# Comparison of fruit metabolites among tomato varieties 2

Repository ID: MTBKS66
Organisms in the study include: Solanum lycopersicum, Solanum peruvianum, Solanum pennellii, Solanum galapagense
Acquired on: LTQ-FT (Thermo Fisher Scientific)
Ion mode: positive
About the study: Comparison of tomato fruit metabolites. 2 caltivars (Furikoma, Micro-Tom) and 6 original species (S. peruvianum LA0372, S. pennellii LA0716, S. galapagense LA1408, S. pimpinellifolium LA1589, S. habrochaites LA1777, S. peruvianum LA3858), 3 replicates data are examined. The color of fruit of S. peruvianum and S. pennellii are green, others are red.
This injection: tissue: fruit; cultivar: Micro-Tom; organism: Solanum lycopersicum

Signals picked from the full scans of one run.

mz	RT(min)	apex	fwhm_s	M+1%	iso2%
1027.356	6.53	1.1e5	10	42	-
381.080	6.55	1.8e5	15	11	-
269.087	6.55	1.5e5	11	-	-
360.150	6.55	1.1e5	13	-	-
222.097	6.58	1.5e5	16	-	-
666.174	6.63	1.7e5	8	-	-
138.055	6.63	1.2e5	7	-	-
324.059	6.63	1.2e5	8	-	-
677.179	6.66	3.1e5	8	21	-
222.097	6.66	2.1e5	10	-	-
335.064	6.69	8.3e5	7	-	-
593.192	6.69	4.4e5	8	24	-
593.182	6.69	8.1e4	10	19	-
235.180	6.78	2.1e5	30	14	-
571.234	6.81	3.0e5	8	22	-
810.916	6.81	1.4e5	18	-	-
235.181	6.84	1.8e5	12	-	-
177.069	6.87	1.0e5	10	-	-
672.106	6.90	3.7e5	6	-	-
325.043	6.90	2.2e5	10	-	-
256.082	6.90	1.5e5	5	-	-
348.070	6.92	3.1e6	6	10	-
308.091	6.92	2.0e6	8	10	4
244.093	6.92	1.4e6	6	14	-
440.176	6.92	3.1e5	5	-	-
630.181	6.92	1.8e5	5	-	-
632.126	6.92	1.3e5	6	-	-
268.104	6.95	4.4e5	8	-	-
655.153	6.95	1.5e5	8	-	-
364.065	6.95	1.1e5	8	-	-
366.285	6.95	8.8e4	9	-	-
442.122	6.95	8.1e4	6	-	-
235.180	7.30	1.9e5	21	-	-
150.059	7.36	1.1e5	8	-	-
150.058	7.41	1.2e5	12	-	-
230.990	7.47	1.3e5	11	-	-
342.085	7.47	1.1e5	10	-	-
380.032	7.47	9.3e4	98	-	-
210.061	7.55	7.9e4	13	-	-
235.180	7.58	1.6e5	5	-	-
234.061	7.66	1.1e5	7	-	-
230.990	7.69	1.4e5	5	-	-
235.180	7.72	1.6e5	10	-	-
423.017	7.72	1.0e5	39	-	-
210.061	7.72	9.8e4	17	-	-
230.990	7.78	1.4e5	22	-	-
234.061	7.83	1.6e5	15	-	-
210.061	7.83	9.5e4	7	-	-
230.990	7.95	1.3e5	21	-	-
234.061	7.98	1.5e5	14	8	-
380.033	8.01	8.2e4	7	-	-
234.061	8.15	9.6e4	17	-	-
235.181	8.18	1.8e5	7	13	-
230.990	8.27	8.7e4	7	-	-
235.180	8.29	1.9e5	14	-	-
235.180	8.49	1.9e5	8	14	-
380.032	8.49	9.6e4	33	-	-
235.180	8.84	2.1e5	31	-	-
376.038	8.92	3.3e5	188	-	-
380.032	8.98	1.0e5	62	17	-
322.077	9.10	9.6e4	26	-	-
171.076	9.10	7.9e4	9	-	-
322.077	9.16	9.8e4	9	14	-
235.180	9.22	2.0e5	28	-	-
259.092	9.24	1.4e5	23	10	-
171.076	9.27	9.8e4	19	10	-
380.032	9.63	9.8e4	16	16	-
810.915	9.72	1.9e5	111	-	-
811.417	9.72	8.5e4	111	-	-
810.414	9.89	2.2e5	117	-	-
380.032	9.89	9.6e4	13	-	-
235.180	10.00	2.1e5	52	-	-
348.070	10.03	1.7e6	6	9	-
308.091	10.05	2.0e6	6	10	5
380.032	10.08	9.5e4	23	-	-
322.077	10.13	1.7e5	11	9	-
235.181	10.16	1.2e5	9	-	-
234.061	10.19	3.8e5	11	8	-
193.034	10.19	1.7e5	13	6	-
385.061	10.19	1.3e5	13	13	-
235.180	10.29	1.9e5	15	-	-
234.061	10.29	1.7e5	9	-	-
380.032	10.38	1.0e5	86	-	-
182.081	10.47	8.4e4	6	-	-
235.180	10.53	2.0e5	31	15	-
182.081	10.65	1.3e5	11	-	-
223.108	10.68	8.7e4	16	-	-
235.181	10.71	1.9e5	7	-	-
182.081	10.74	1.3e5	36	-	-
171.076	10.80	1.5e5	7	-	-
223.108	10.80	9.2e4	25	11	-
259.092	10.86	3.5e5	12	11	-
235.180	10.89	1.8e5	22	-	-
311.123	10.89	9.1e4	18	23	-
182.081	11.10	9.7e4	22	12	-
235.181	11.16	1.6e5	7	-	-
364.065	11.46	1.2e5	7	-	-
286.103	11.72	3.6e5	9	-	-
245.077	11.72	3.1e5	7	9	-
235.180	11.72	1.9e5	42	15	-
489.146	11.72	1.4e5	7	-	-
398.201	11.84	1.5e5	7	-	-
132.102	11.87	8.1e4	11	-	-
173.128	11.90	6.1e5	11	10	-
284.099	11.93	8.4e4	31	16	-
182.081	11.96	9.3e4	7	-	-
223.106	11.96	8.1e4	16	-	-
235.180	12.01	1.7e5	12	-	-
223.107	12.04	9.6e5	7	-	-
369.128	12.04	3.7e5	10	16	-
363.154	12.04	8.8e4	7	-	-
182.081	12.07	9.1e5	8	13	-
223.108	12.10	4.2e5	5	-	-
268.103	12.10	2.1e5	8	-	-
380.032	12.16	8.8e4	53	-	-
455.151	12.16	8.6e4	7	-	-
268.103	12.18	2.7e6	7	11	-
173.128	12.24	7.1e5	8	9	-
173.127	12.24	1.0e5	7	-	-
173.128	12.30	4.8e5	7	14	-
235.180	12.33	1.7e5	12	-	-
284.100	12.38	1.7e5	5	-	-
284.098	12.46	2.5e6	7	10	1
567.190	12.46	2.6e5	7	-	-
235.180	12.46	1.9e5	8	16	-
235.180	12.49	2.0e5	11	14	-
235.180	12.75	2.2e5	19	15	-
380.032	12.78	9.5e4	45	-	-
538.127	12.89	8.7e4	7	-	-
277.092	12.95	1.1e6	9	11	1
376.039	12.95	2.8e5	7	-	-
294.118	12.95	1.5e5	7	-	-
553.177	12.95	1.2e5	7	-	-
277.092	13.01	4.1e5	7	30	3
342.141	13.13	9.4e4	7	-	-
235.181	13.16	2.3e5	19	11	-
409.134	13.24	1.7e5	9	17	-
585.229	13.24	1.0e5	9	26	-
235.180	13.27	2.4e5	14	16	-
218.129	13.53	1.3e5	7	12	-
177.102	13.56	1.7e5	7	-	-
631.198	13.61	1.1e5	9	23	-
235.181	13.73	2.3e5	14	15	-
380.032	13.79	9.9e4	32	-	-
235.180	13.85	2.5e5	35	15	-
235.180	13.94	2.4e5	21	15	-
380.032	14.03	9.3e4	23	-	-
207.112	14.06	1.3e5	5	-	-
166.086	14.15	6.0e5	7	6	-
609.280	14.15	4.5e5	633	35	-
547.248	14.18	2.6e5	7	24	-
208.116	14.18	1.9e5	7	-	-
207.112	14.23	2.5e6	10	1	-
166.086	14.23	1.5e6	10	12	-
208.116	14.23	3.3e5	9	-	-
414.284	14.23	8.9e4	12	-	-
524.181	14.26	1.3e5	9	-	-
207.113	14.32	6.5e5	7	3	-
235.180	14.35	2.5e5	7	-	-
266.162	14.40	2.0e5	6	28	-
235.180	14.43	2.6e5	13	-	-
380.032	14.51	9.6e4	20	-	-
235.180	14.86	2.7e5	36	-	-
291.107	15.02	1.0e5	11	-	-
631.198	15.02	7.8e4	11	28	-
718.201	15.05	9.8e4	9	32	-
525.145	15.11	1.5e5	13	19	-
380.032	15.18	1.1e5	48	-	-
235.180	15.21	2.8e5	31	-	-
267.170	15.42	2.3e5	12	14	-
380.032	15.42	9.8e4	15	-	-
267.170	15.44	2.6e5	10	13	-
235.180	15.62	2.9e5	22	-	-
810.413	15.62	2.4e5	433	-	-
363.092	15.68	3.8e5	12	13	-
265.155	15.79	1.1e5	8	-	-
904.265	15.79	1.1e5	8	40	-
811.416	15.87	9.2e4	365	-	-
905.255	15.87	8.1e4	7	40	-
293.149	15.90	9.0e4	8	16	-
193.134	15.90	8.0e4	5	13	-
193.133	15.93	1.1e5	10	10	-
493.155	15.95	1.1e5	8	19	-
376.038	16.01	3.7e5	210	-	-
235.180	16.01	2.9e5	32	2	-
810.915	16.01	2.0e5	429	-	-
380.032	16.23	1.1e5	54	-	-
235.181	16.26	2.7e5	5	16	-
688.190	16.26	1.3e5	7	29	-
205.097	16.29	2.1e5	5	-	-
246.124	16.37	1.0e6	7	4	-
547.192	16.37	1.0e5	10	31	-
205.097	16.40	2.5e6	7	12	-
409.187	16.40	3.6e5	7	22	-
549.207	16.40	1.6e5	9	-	-
323.160	16.40	9.9e4	7	20	-
205.097	16.43	2.5e6	10	12	-
246.123	16.43	1.4e6	7	-	-
206.100	16.43	2.9e5	9	-	-
378.035	16.43	2.7e5	11	-	-
